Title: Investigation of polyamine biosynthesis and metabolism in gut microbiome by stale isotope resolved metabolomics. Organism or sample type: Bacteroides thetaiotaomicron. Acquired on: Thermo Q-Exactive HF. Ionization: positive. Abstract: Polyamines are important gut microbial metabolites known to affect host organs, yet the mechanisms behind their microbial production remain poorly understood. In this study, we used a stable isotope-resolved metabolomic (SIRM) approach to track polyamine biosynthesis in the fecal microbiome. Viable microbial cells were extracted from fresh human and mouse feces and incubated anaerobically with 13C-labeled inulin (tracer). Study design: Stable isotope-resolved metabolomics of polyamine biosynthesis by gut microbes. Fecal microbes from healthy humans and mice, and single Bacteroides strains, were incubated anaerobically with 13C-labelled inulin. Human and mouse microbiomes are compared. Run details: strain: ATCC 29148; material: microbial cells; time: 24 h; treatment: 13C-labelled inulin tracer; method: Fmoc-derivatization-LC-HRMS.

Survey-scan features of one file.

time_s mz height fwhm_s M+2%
572 312.362 9.6e5 8 -
572 378.170 7.9e5 5 -
572 230.092 1.3e6 21 -
572 593.215 1.1e6 7 -
572 108.537 8.2e5 9 -
572 91.028 7.6e5 5 -
573 369.181 9.5e5 10 -
573 233.562 1.4e6 12 -
574 209.565 7.9e5 8 -
574 99.532 7.5e6 4 -
574 566.695 2.0e6 13 -
574 352.321 2.0e6 12 -
574 199.557 1.8e6 17 -
574 120.081 1.6e6 2 -
574 228.056 1.5e6 8 -
574 389.183 1.3e6 9 -
574 111.021 1.1e6 12 -
574 392.313 9.5e5 8 -
574 319.104 9.3e5 8 -
575 220.572 6.7e6 16 -
575 374.136 3.1e6 7 -
575 352.154 2.3e6 11 -
575 387.119 1.7e6 12 -
575 399.170 1.3e6 9 -
575 174.076 1.2e6 10 -
575 390.110 9.3e5 7 -
575 219.174 7.9e5 11 -
575 139.018 7.6e5 6 -
576 207.543 5.8e6 16 -
576 550.291 2.5e6 15 -
576 333.120 1.1e6 4 -
576 375.168 1.0e6 9 -
576 425.105 9.1e5 8 -
576 130.159 2.4e6 87 -
576 572.273 2.0e6 12 -
577 572.706 2.2e6 3 -
577 752.282 1.5e6 3 -
577 785.253 9.0e5 5 -
577 785.785 8.3e5 3 -
578 766.279 1.5e6 5 -
578 426.634 9.4e5 8 -
578 627.285 8.8e5 9 -
578 799.782 8.5e5 4 -
579 393.130 6.1e6 7 -
580 90.055 3.5e6 9 -
580 586.704 2.8e6 7 -
580 268.133 1.1e6 8 -
580 121.061 9.3e5 5 -
580 620.708 8.9e5 12 -
581 179.077 2.7e6 14 -
581 813.781 2.6e6 11 -
581 780.277 2.5e6 13 -
581 120.076 1.7e6 2 -
581 557.214 7.7e5 8 -
581 442.074 1.3e6 28 -
581 427.131 8.4e5 11 -
581 621.209 7.6e5 8 -
582 795.278 7.3e6 9 -
582 166.078 3.8e6 8 -
582 357.279 3.6e6 12 -
582 179.076 3.1e6 9 -
582 120.076 2.4e6 10 -
582 167.083 1.6e6 10 -
582 166.097 1.5e6 9 -
582 102.047 1.4e6 8 -
582 83.033 1.0e6 9 -
582 833.286 8.5e5 8 -
582 229.082 8.4e5 27 -
582 120.072 7.4e5 7 -
583 179.082 7.8e6 5 -
583 132.102 5.1e6 3 -
583 149.060 3.3e6 9 -
583 787.288 9.5e5 6 -
583 407.630 7.1e6 12 -
583 374.175 5.3e6 6 -
583 131.049 4.3e6 9 -
583 813.248 4.1e6 12 -
583 179.094 3.1e6 5 -
583 829.220 1.8e6 10 24
583 433.212 1.7e6 10 -
583 221.541 1.4e6 25 -
583 178.920 1.2e6 4 -
583 152.107 1.1e6 8 -
583 92.058 8.8e5 14 -
583 342.149 8.0e5 11 -
584 118.087 6.3e6 16 -
584 144.081 5.7e6 6 -
584 409.249 4.1e6 9 -
584 130.086 2.7e6 22 -
584 304.872 2.7e6 7 -
584 175.087 2.5e6 6 -
584 107.050 2.3e6 12 -
584 234.569 2.2e6 17 -
584 192.065 1.9e6 6 -
584 128.050 1.4e6 8 -
584 224.128 1.2e6 23 -
584 77.040 1.1e6 10 -
584 219.077 1.1e6 6 -
584 119.073 9.9e5 7 -
584 778.312 9.7e5 5 -
